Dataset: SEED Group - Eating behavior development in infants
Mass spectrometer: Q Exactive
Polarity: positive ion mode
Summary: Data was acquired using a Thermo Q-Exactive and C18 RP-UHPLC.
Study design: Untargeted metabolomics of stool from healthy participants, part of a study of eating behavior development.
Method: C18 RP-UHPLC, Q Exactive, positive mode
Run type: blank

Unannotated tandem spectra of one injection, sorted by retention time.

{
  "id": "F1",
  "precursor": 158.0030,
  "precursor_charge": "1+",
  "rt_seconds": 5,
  "mz_values": [125.0025, 106.9919, 97.0076, 78.9972, 128.9507, 55.9349, 146.9613, 84.9598],
  "intensity_values": [999, 435, 381, 76, 39, 31, 25, 25]
}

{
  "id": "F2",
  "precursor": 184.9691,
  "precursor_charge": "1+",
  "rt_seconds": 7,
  "mz_values": [184.9694, 84.9598, 174.9850, 143.9968, 102.9703, 162.0075, 153.0547, 120.9809, 125.9862, 117.9798, 125.0597, 114.9563, 113.9639, 134.0123],
  "intensity_values": [999, 784, 277, 188, 152, 149, 76, 74, 53, 45, 39, 29, 27, 25]
}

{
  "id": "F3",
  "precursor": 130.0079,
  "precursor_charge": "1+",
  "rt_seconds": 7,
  "mz_values": [97.0076, 88.9526, 120.0236, 106.9631, 87.0041, 78.9972, 124.9737, 84.9598, 113.9636, 125.9611, 60.9581, 130.0079, 107.9503, 102.0219],
  "intensity_values": [999, 591, 260, 132, 119, 111, 63, 63, 48, 43, 38, 37, 28, 21]
}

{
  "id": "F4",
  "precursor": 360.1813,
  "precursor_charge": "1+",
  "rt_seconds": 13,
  "mz_values": [314.8817, 332.8937, 163.0753, 336.9156, 318.9027, 296.8698, 232.9284, 105.0336, 250.9390, 313.8780, 318.8710, 319.8992, 84.9597, 350.8715],
  "intensity_values": [999, 417, 319, 275, 232, 170, 134, 128, 43, 40, 37, 27, 25, 24]
}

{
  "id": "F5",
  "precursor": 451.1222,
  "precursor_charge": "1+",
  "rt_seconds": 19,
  "mz_values": [451.1229, 170.9699, 164.9206, 331.1723, 300.9395, 172.9660, 135.0029, 302.9344, 278.9588, 95.0475, 200.9760, 120.9871, 165.0135, 154.9754],
  "intensity_values": [999, 654, 249, 125, 125, 85, 85, 45, 40, 30, 30, 27, 26, 26]
}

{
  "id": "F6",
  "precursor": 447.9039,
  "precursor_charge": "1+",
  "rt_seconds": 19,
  "mz_values": [170.9700, 300.9396, 164.9205, 278.9568, 312.9003, 253.0659, 279.9600],
  "intensity_values": [999, 483, 290, 138, 49, 32, 28]
}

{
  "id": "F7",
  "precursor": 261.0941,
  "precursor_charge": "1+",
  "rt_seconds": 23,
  "mz_values": [261.0942, 238.0594, 187.0578, 220.0491, 186.0436, 242.9475, 204.0544, 215.0434, 206.0704, 119.0187, 157.0709, 216.0555, 239.0422, 137.0570],
  "intensity_values": [999, 260, 235, 204, 87, 86, 78, 61, 54, 45, 43, 42, 41, 40]
}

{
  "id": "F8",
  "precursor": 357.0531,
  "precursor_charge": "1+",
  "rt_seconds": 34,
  "mz_values": [357.0531, 277.0956, 233.0697, 207.0542, 90.9766, 251.0800, 163.0277, 189.0433, 220.9345, 288.9207, 278.0988, 145.0172, 262.1328],
  "intensity_values": [999, 806, 294, 198, 155, 135, 135, 114, 90, 41, 39, 19, 17]
}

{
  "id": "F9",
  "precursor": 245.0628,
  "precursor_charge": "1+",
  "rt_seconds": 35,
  "mz_values": [245.0632, 187.0577, 84.9599, 230.9304, 221.9245, 140.0682, 213.0732, 184.0943, 242.9199, 198.9897, 56.9653, 232.9339, 240.9096, 217.0389],
  "intensity_values": [999, 38, 30, 28, 14, 14, 13, 13, 12, 11, 11, 11, 9, 9]
}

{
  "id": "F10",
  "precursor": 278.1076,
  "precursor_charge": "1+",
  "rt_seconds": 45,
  "mz_values": [259.1148, 260.1182, 213.9224, 278.1055, 254.9100, 233.0691, 163.0277, 207.0542, 249.9394, 272.9232, 84.9597, 80.9480, 236.9206, 250.9383],
  "intensity_values": [999, 288, 242, 235, 193, 162, 160, 139, 137, 130, 115, 112, 108, 88]
}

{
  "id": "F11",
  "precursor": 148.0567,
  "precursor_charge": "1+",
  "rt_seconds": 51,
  "mz_values": [88.9526, 105.0335, 84.9598, 139.0515, 106.9631, 126.0436, 133.9791, 124.9738, 56.9652, 102.9702, 128.0193, 113.0358, 104.0305, 125.9611],
  "intensity_values": [999, 575, 337, 293, 228, 208, 138, 132, 131, 86, 66, 58, 58, 56]
}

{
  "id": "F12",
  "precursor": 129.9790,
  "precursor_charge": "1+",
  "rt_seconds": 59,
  "mz_values": [88.9526, 106.9631, 87.0041, 97.0076, 124.9736, 56.9652, 84.9597, 60.9581, 113.9637, 102.0218, 125.9610, 107.0007, 87.9559, 107.9502],
  "intensity_values": [999, 240, 143, 118, 114, 93, 90, 75, 62, 41, 35, 33, 32, 28]
}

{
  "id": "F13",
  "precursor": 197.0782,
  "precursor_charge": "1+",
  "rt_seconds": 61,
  "mz_values": [84.9598, 174.9848, 197.0783, 188.0592, 102.9702, 123.0416, 175.9556, 105.0334, 112.0759, 184.9610, 120.9811, 139.0366, 56.9652, 191.9411],
  "intensity_values": [999, 673, 578, 269, 179, 177, 166, 160, 135, 85, 76, 74, 72, 63]
}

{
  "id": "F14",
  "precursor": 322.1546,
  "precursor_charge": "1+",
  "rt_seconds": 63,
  "mz_values": [303.1407, 304.1442, 322.1552, 277.0938, 252.9120, 305.1463],
  "intensity_values": [999, 330, 246, 46, 33, 33]
}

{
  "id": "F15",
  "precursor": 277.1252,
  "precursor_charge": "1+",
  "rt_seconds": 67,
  "mz_values": [259.1148, 277.1254, 248.9402, 230.9298, 254.9100, 266.9508, 213.9226, 249.9407, 236.9214, 260.1190, 231.9309, 258.9257, 234.9516, 209.0216],
  "intensity_values": [999, 812, 754, 270, 130, 106, 102, 72, 64, 59, 54, 51, 50, 48]
}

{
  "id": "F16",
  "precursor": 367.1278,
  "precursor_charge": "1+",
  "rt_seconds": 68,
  "mz_values": [321.1219, 277.0950, 233.0696, 207.0540, 251.0798, 322.1248, 90.9768, 189.0433, 343.8821, 163.0277, 327.8743],
  "intensity_values": [999, 225, 148, 99, 99, 68, 51, 46, 42, 37, 23]
}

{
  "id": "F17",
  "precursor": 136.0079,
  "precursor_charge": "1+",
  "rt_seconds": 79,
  "mz_values": [84.9598, 133.9792, 102.9703, 128.0192, 56.9652, 120.9808, 124.9740, 100.0246, 125.9861, 88.9525, 129.0207, 115.0411, 124.0465, 91.0543],
  "intensity_values": [999, 339, 246, 161, 139, 111, 80, 35, 32, 30, 23, 22, 21, 21]
}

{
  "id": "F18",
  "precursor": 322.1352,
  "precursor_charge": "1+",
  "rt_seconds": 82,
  "mz_values": [303.1409, 304.1443, 322.1360, 233.0693, 277.0945, 207.0550, 263.1353, 163.0276, 252.9128, 251.0805, 189.0431],
  "intensity_values": [999, 325, 110, 54, 46, 40, 37, 32, 28, 25, 22]
}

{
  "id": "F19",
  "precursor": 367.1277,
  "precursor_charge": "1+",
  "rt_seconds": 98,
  "mz_values": [321.1218, 277.0954, 233.0695, 207.0540, 251.0799, 163.0278, 322.1252, 189.0434],
  "intensity_values": [999, 243, 201, 125, 100, 65, 65, 62]
}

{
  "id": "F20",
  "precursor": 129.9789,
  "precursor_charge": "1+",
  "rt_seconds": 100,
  "mz_values": [88.9526, 106.9631, 87.0041, 124.9737, 97.0076, 84.9598, 60.9581, 113.9637, 56.9652, 102.0219, 107.0009, 87.9557, 74.0967, 125.9612],
  "intensity_values": [999, 247, 148, 113, 85, 81, 69, 55, 55, 40, 33, 29, 28, 27]
}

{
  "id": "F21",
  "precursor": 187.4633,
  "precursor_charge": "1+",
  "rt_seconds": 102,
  "mz_values": [84.9598, 175.9554, 184.9606, 161.9579, 102.9703, 166.9501, 170.9631, 168.0545, 120.9807, 163.9628, 176.9548, 56.9653, 143.9968, 90.9477],
  "intensity_values": [999, 779, 401, 217, 195, 193, 107, 88, 78, 76, 46, 45, 42, 38]
}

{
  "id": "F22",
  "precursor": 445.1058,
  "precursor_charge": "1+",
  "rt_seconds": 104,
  "mz_values": [445.1050, 365.1484, 233.0696, 277.0949, 321.1220, 251.0795, 207.0541, 350.1865, 189.0438, 365.1917, 416.8405, 349.1881, 259.0853, 398.8333],
  "intensity_values": [999, 535, 174, 157, 145, 100, 90, 33, 28, 27, 24, 22, 20, 19]
}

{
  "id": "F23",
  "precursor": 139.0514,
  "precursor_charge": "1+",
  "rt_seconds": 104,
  "mz_values": [56.9653, 116.9659, 84.9598, 74.0967, 111.9683, 116.9855, 97.9915, 134.9962, 128.0192, 98.9752, 126.0435, 129.9789, 70.9420, 80.9452],
  "intensity_values": [999, 395, 289, 168, 165, 91, 83, 76, 76, 75, 74, 72, 67, 62]
}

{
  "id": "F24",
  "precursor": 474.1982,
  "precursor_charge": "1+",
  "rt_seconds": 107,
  "mz_values": [349.1834, 393.2093, 394.2134, 350.1864, 232.9277],
  "intensity_values": [999, 320, 124, 56, 44]
}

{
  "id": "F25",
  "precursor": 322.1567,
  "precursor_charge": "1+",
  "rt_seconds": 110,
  "mz_values": [303.1408, 304.1442, 322.1546, 252.9116, 263.1349, 305.1461],
  "intensity_values": [999, 364, 256, 40, 33, 24]
}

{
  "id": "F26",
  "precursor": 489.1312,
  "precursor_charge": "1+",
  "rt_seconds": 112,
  "mz_values": [489.1305, 409.1730, 233.0693, 365.1490, 277.0957, 207.0537, 393.2090, 189.0452, 473.4743],
  "intensity_values": [999, 512, 234, 225, 126, 84, 82, 71, 64]
}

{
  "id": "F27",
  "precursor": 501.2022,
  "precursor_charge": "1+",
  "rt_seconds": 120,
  "mz_values": [501.2005, 349.1845, 393.2101, 305.1562, 331.1716, 439.1656, 287.1473, 261.1299, 403.2285, 55.0548, 221.7488, 70.0218],
  "intensity_values": [999, 569, 443, 184, 171, 85, 68, 57, 47, 47, 41, 35]
}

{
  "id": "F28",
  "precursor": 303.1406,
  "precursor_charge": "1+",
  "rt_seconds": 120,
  "mz_values": [303.1409, 239.0260, 231.0840, 221.0156, 281.0363, 257.0365, 232.0873, 290.8963, 263.0251, 203.0028, 56.9652],
  "intensity_values": [999, 593, 352, 322, 57, 37, 24, 20, 18, 15, 14]
}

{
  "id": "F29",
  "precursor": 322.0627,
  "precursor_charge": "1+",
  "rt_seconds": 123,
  "mz_values": [239.0261, 221.0157, 303.1407, 281.0361, 304.1443, 263.0258, 257.0360, 299.0475, 252.9108, 240.0296, 262.0420, 203.0049, 103.0390, 87.0441],
  "intensity_values": [999, 498, 426, 233, 107, 56, 53, 53, 51, 48, 33, 28, 28, 26]
}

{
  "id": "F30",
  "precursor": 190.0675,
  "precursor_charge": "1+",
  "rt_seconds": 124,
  "mz_values": [84.9598, 175.9554, 161.0648, 184.9606, 139.0515, 161.9579, 168.0544, 102.9702, 170.9631, 166.9501, 152.0594, 126.0437, 190.0674, 120.9808],
  "intensity_values": [999, 644, 316, 307, 292, 242, 221, 208, 135, 132, 129, 105, 98, 91]
}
